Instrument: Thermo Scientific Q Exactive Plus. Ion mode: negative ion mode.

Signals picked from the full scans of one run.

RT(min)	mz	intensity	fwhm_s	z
18.06	467.2781	1.0e6	4	1
18.06	287.9715	8.2e5	3	-
18.06	355.9589	8.0e5	3	-
18.06	151.9965	6.9e5	9	-
18.06	794.5326	6.7e5	5	1
18.06	423.9462	5.5e5	3	-
18.06	509.2900	4.8e5	4	1
18.06	152.9781	4.4e5	13	-
18.06	601.2796	4.3e5	3	1
18.06	716.5238	4.2e5	4	1
18.06	219.9840	4.2e5	9	-
18.06	491.9338	3.9e5	4	-
18.06	333.9381	3.7e5	4	-
18.06	163.8975	3.2e5	3	-
18.06	119.9075	3.0e5	2	-
18.06	277.9427	2.6e5	6	-
18.06	220.9657	2.5e5	3	-
18.06	812.5434	2.5e5	3	1
18.06	108.0067	2.4e5	5	-
18.06	129.9364	2.4e5	4	-
18.06	583.3157	2.4e5	3	-
18.06	549.2872	2.3e5	3	-
18.06	265.9508	2.1e5	4	-
18.06	401.9254	2.0e5	3	-
18.06	141.9676	2.0e5	6	-
18.06	377.2100	2.0e5	4	-
18.06	547.2708	1.9e5	3	1
18.06	1020.7898	1.7e5	3	-
18.06	616.4614	1.6e5	3	1
18.06	332.9221	1.6e5	4	-
18.06	747.5179	1.6e5	3	-
18.06	97.4395	1.5e5	3	-
18.06	922.6826	1.4e5	4	1
18.06	289.8906	1.3e5	2	-
18.06	560.4353	1.2e5	4	-
18.06	778.5371	1.2e5	4	1
18.06	569.2999	1.1e5	5	-
18.06	862.5475	1.1e5	4	-
18.06	357.8777	1.1e5	4	-
18.06	186.9039	1.1e5	4	-
18.06	393.1717	1.1e5	2	-
18.06	742.5395	1.0e5	3	-
18.06	904.6717	9.8e4	4	-
18.06	477.3046	9.0e4	6	-
18.07	299.9193	1.0e6	3	-
18.07	157.8721	8.7e5	4	-
18.07	796.5581	8.4e5	3	1
18.07	599.3206	7.2e5	3	1
18.07	328.9039	6.7e5	3	-
18.07	187.9420	6.3e5	11	-
18.07	173.9263	6.2e5	5	-
18.07	396.8912	5.8e5	2	-
18.07	178.8806	5.4e5	4	-
18.07	810.5741	5.4e5	3	1
18.07	367.9064	4.8e5	2	-
18.07	136.8632	3.9e5	4	-
18.07	362.8756	3.3e5	5	-
18.07	483.2731	3.2e5	6	1
18.07	232.9315	2.9e5	10	1
18.07	435.8937	2.7e5	4	-
18.07	464.8786	2.5e5	2	-
18.07	330.8994	2.5e5	3	-
18.07	398.8866	2.4e5	2	-
18.07	387.1148	2.1e5	2	-
18.07	159.8696	2.0e5	3	-
18.07	532.8660	1.9e5	2	-
18.07	123.9021	1.9e5	2	-
18.07	339.9117	1.9e5	2	-
18.07	782.5425	1.7e5	2	-
18.07	229.9373	1.6e5	9	-
18.07	128.9597	1.4e5	4	-
18.07	137.0357	1.4e5	4	-
18.07	393.8938	1.2e5	4	-
18.07	466.8736	1.1e5	2	-
18.07	923.5600	1.1e5	3	-
18.07	691.5393	1.0e5	5	-
18.07	540.3372	9.8e4	6	-
18.07	242.9436	9.7e4	4	-
18.07	462.8780	9.1e4	5	-
18.07	480.3093	8.8e4	5	-
18.08	134.8653	9.6e5	4	-
18.08	146.9235	7.6e5	5	-
18.08	96.9602	5.3e5	63	-
18.08	260.9164	4.2e5	4	-
18.08	189.9318	3.2e5	5	-
18.08	394.8907	3.1e5	3	-
18.08	326.9034	2.3e5	3	-
18.08	258.9161	2.0e5	20	-
18.08	262.9119	1.7e5	4	-
18.08	145.9418	1.7e5	4	-
18.08	257.9193	1.3e5	3	-
18.08	158.9786	1.1e5	2	-
18.08	148.9391	1.0e5	4	-
18.08	89.9257	9.0e4	9	-
18.10	174.9562	4.0e5	6	-
18.10	148.9189	2.7e5	6	-
18.10	390.8704	2.6e5	9	1
18.10	90.9336	2.6e5	6	-
18.10	621.4373	1.2e5	7	1
18.10	338.8592	1.1e5	17	-
